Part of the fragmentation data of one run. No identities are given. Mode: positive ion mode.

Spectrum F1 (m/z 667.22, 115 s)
mz Relative
57.07 18
59.46 7
65.00 7
91.56 9
95.73 7
100.07 12
107.92 8
122.94 7
172.20 11
173.11 7
298.54 10
305.25 9
345.10 100
390.54 7
398.60 9
425.64 8
478.28 7
516.14 7
566.95 8
597.99 7
622.10 8
635.79 8

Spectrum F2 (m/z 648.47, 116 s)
mz Relative
47.61 10
89.06 100
89.09 15
115.38 10
134.17 11
134.19 12
164.97 10
187.95 11
191.65 11
279.81 10
282.98 11
284.82 10
305.23 11
306.25 10
337.39 13
339.43 24
365.88 18
419.04 12
441.29 11
476.90 12
512.75 13
525.76 10

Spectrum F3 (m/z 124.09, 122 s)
mz Relative
45.99 48
46.46 45
47.83 45
61.48 36
62.87 40
65.36 100
76.85 36
82.82 38
92.41 97

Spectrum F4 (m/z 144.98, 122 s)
mz Relative
40.31 11
40.87 12
55.01 27
55.03 18
62.28 12
62.93 100
62.98 22
66.54 13
85.40 12
89.60 10
103.96 27
110.02 11
124.24 12
131.90 13

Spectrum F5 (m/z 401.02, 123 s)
mz Relative
41.05 4
44.05 6
50.18 3
57.07 100
57.10 9
57.15 6
59.99 63
84.34 6
116.05 39
116.11 6
116.16 3
116.56 7
149.10 4
150.59 3
172.11 9
172.14 6
179.34 4
204.81 4
229.20 3
260.59 4
293.46 5
315.18 3

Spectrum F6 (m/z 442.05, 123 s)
mz Relative
41.04 2
57.07 71
57.12 2
57.14 2
58.07 3
59.99 13
73.12 1
84.88 1
115.02 1
116.05 100
116.11 5
116.22 1
116.67 2
145.99 4
172.11 69
172.24 1
172.26 1
177.89 1
332.87 1
395.70 2
401.01 1
424.12 1

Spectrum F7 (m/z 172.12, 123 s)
mz Relative
41.04 100
41.06 8
55.69 7
57.08 19
59.99 31
61.11 9
65.27 8
70.15 8
75.40 17
89.16 9
94.13 7
98.56 7
118.85 10
135.55 7
146.41 8
155.60 9
164.42 8

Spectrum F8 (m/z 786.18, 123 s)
mz Relative
90.27 4
116.77 3
172.12 60
172.23 6
173.14 7
177.35 4
190.10 6
223.56 6
231.37 5
308.27 10
310.27 5
401.02 100
401.38 4
402.00 5
405.43 6
448.08 10
451.48 4
496.10 4
504.34 4
577.08 3
763.01 4
786.16 12

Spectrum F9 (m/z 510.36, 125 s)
mz Relative
53.89 6
54.46 12
60.08 6
83.89 6
104.11 100
107.47 6
145.83 6
180.17 6
183.21 10
184.09 16
185.08 8
202.36 13
205.75 6
246.71 6
258.13 9
349.11 12
351.77 6
428.34 8
459.11 6
495.52 6
495.81 6
510.37 16

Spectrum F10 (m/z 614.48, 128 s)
mz Relative
47.43 11
55.39 11
71.09 17
71.11 17
73.23 12
82.54 11
117.09 100
118.79 14
177.11 34
205.11 15
221.13 70
221.17 24
266.27 20
325.68 14
345.05 13
356.59 11
369.88 11
521.32 20
529.13 16
570.90 12
597.45 26
614.43 23

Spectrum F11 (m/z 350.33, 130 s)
mz Relative
41.19 12
43.06 100
43.09 10
45.04 11
52.37 9
57.07 62
57.10 18
71.09 49
75.30 9
89.06 46
103.12 12
122.51 9
124.78 9
161.08 16
181.09 24
181.13 11
262.25 11
303.84 9
305.17 10
307.32 31
324.40 12
344.52 12

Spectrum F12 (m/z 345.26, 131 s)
mz Relative
55.13 10
56.48 11
57.07 100
57.71 12
62.78 14
64.64 10
70.01 10
71.54 11
87.03 13
87.71 10
90.98 17
91.05 14
128.67 11
143.06 10
149.99 11
165.80 16
196.10 10
226.88 16
243.91 11
287.05 11
335.24 14

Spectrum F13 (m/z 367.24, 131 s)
mz Relative
41.04 40
41.08 10
49.30 13
51.30 14
57.07 100
57.11 15
57.17 11
68.86 11
69.56 11
73.00 11
77.13 12
100.08 18
102.55 10
107.76 11
184.98 11
209.00 10
244.92 15
269.15 13
281.36 19
281.63 10
342.65 10
349.88 10

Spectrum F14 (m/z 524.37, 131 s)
mz Relative
45.03 48
64.21 10
73.07 14
77.39 9
102.03 18
126.49 9
131.84 13
148.72 9
151.33 10
160.78 9
173.25 9
176.94 10
184.07 100
212.01 35
249.66 10
321.70 16
364.03 9
375.11 14
375.15 9
445.39 12
512.14 9
515.23 9

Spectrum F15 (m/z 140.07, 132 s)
mz Relative
41.00 91
45.86 73
50.01 57
50.65 64
60.65 56
60.86 58
61.51 57
73.83 100
79.64 61
107.43 58
108.17 56
138.34 58

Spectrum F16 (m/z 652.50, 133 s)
mz Relative
45.04 28
48.78 10
60.10 11
73.27 11
77.30 10
113.72 10
119.09 17
165.32 11
173.53 9
186.81 10
233.20 9
270.18 10
309.28 100
353.31 38
390.10 14
434.40 11
483.44 10
524.81 18
556.57 10
556.92 11
558.82 10
632.96 20

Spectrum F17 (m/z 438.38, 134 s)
mz Relative
41.04 30
45.04 14
46.70 11
55.90 12
57.07 100
61.83 15
89.06 67
106.60 13
122.28 10
127.33 13
137.65 15
148.27 20
152.26 12
152.90 31
179.74 10
231.89 13
320.42 16
321.23 11
360.78 10
369.12 11
391.40 16
429.45 11

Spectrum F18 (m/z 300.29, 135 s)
mz Relative
41.04 4
43.06 44
43.08 4
44.05 84
44.09 3
44.11 3
55.06 4
55.07 3
57.07 31
62.06 100
62.12 3
62.13 2
67.05 9
69.07 4
71.09 18
81.07 13
83.09 6
85.10 10
95.08 12
106.07 2
109.10 5
283.27 2

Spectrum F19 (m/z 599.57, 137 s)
mz Relative
44.05 11
45.63 2
62.06 100
62.11 2
63.91 6
91.44 2
113.23 3
117.04 2
164.96 2
207.66 3
283.26 28
287.07 2
300.29 68
300.57 2
300.62 4
300.74 2
301.30 3
301.99 6
340.04 2
417.42 2
469.12 2
589.22 3

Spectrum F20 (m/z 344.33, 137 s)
mz Relative
44.81 6
45.05 100
49.92 7
55.71 5
71.08 25
71.11 7
94.43 6
98.36 5
113.00 4
122.00 5
133.05 7
161.99 5
163.19 5
175.99 5
183.23 5
201.98 4
246.85 7
308.38 11
316.53 5
327.78 5
328.16 5
339.28 7

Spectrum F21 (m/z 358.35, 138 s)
mz Relative
41.04 19
42.04 14
42.56 5
44.05 7
44.08 6
45.04 5
58.45 5
59.06 100
59.63 7
83.09 9
95.08 5
95.83 5
168.34 5
176.91 4
197.59 5
212.13 5
213.13 4
243.78 5
267.63 5
269.94 5
274.26 5
346.49 6

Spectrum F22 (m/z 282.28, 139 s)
mz Relative
43.93 7
45.01 6
46.23 10
55.49 7
57.07 6
63.38 7
67.80 7
96.64 6
101.93 6
130.67 9
148.62 100
148.73 9
150.16 7
156.44 5
175.75 6
191.62 7
201.45 9
205.69 6
237.91 7
268.49 7
282.27 13
282.31 7

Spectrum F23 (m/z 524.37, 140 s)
mz Relative
80.97 3
86.09 15
104.11 100
125.00 5
125.56 3
138.03 3
178.85 3
184.07 75
184.13 7
184.15 4
202.60 3
230.91 3
234.94 4
248.93 3
258.11 3
293.48 3
386.28 3
403.51 3
494.31 3
506.37 3
508.58 5
524.37 17

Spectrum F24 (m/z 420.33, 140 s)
mz Relative
45.04 8
57.07 24
59.05 26
61.53 7
71.09 30
72.83 8
83.05 10
88.32 9
89.06 79
89.24 10
107.08 10
111.04 100
111.07 11
120.88 7
130.05 8
155.07 19
155.13 10
173.07 28
184.90 12
186.03 7
205.75 10
238.63 8

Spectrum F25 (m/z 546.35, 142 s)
mz Relative
45.51 6
80.27 7
89.52 6
104.10 100
119.05 7
121.81 8
146.98 15
148.80 27
162.03 7
180.70 16
218.91 6
226.99 7
245.50 7
251.87 6
254.71 7
266.17 7
270.48 6
385.62 6
387.24 6
388.59 7
465.48 7
487.28 19

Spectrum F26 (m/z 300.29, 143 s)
mz Relative
43.05 100
43.07 15
44.05 36
45.04 18
55.05 8
55.07 6
57.07 59
57.12 4
57.85 5
62.06 40
81.70 4
93.07 5
95.09 8
103.40 5
106.07 26
106.10 9
106.15 4
135.74 5
166.14 5
183.30 5
215.08 6
279.61 6

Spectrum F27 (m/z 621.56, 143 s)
mz Relative
54.98 5
78.06 11
86.62 7
91.41 10
109.67 6
123.18 6
145.44 7
154.63 11
180.72 7
196.41 13
227.19 6
286.99 7
322.27 100
322.33 11
433.56 6
469.22 6
484.84 6
523.41 9
551.45 9
579.12 12
582.83 6
608.05 7

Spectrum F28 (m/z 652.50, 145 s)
mz Relative
83.57 15
89.05 23
105.79 14
121.62 11
133.08 100
133.12 15
133.49 10
134.66 10
150.71 12
156.49 11
159.17 12
177.11 32
203.13 10
276.73 12
309.27 44
310.28 38
318.58 10
387.94 10
429.81 10
510.74 9
609.80 10
643.39 16

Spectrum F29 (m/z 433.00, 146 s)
mz Relative
41.04 5
41.05 4
55.77 4
57.07 100
57.11 11
57.14 4
59.99 18
60.01 5
97.19 4
111.29 3
116.05 51
117.06 3
132.46 2
148.93 6
172.11 32
172.18 2
172.23 3
229.93 3
234.05 3
281.47 4
313.30 4
321.12 3

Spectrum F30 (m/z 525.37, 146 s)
mz Relative
52.73 22
86.10 26
89.06 68
104.11 100
104.76 10
105.11 22
122.68 8
125.01 28
125.07 10
125.69 8
184.07 79
184.14 15
233.22 9
311.57 8
312.79 10
336.71 9
378.89 8
421.17 20
436.02 10
437.20 9
461.21 16
507.34 15

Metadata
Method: Q-TOF, positive mode, MS/MS
Run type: pooled QC
Title: Metabolomics Workbench ST000339 - GNPS - Metabolites in peritoneal macrophages and bone marrow derived macrophages
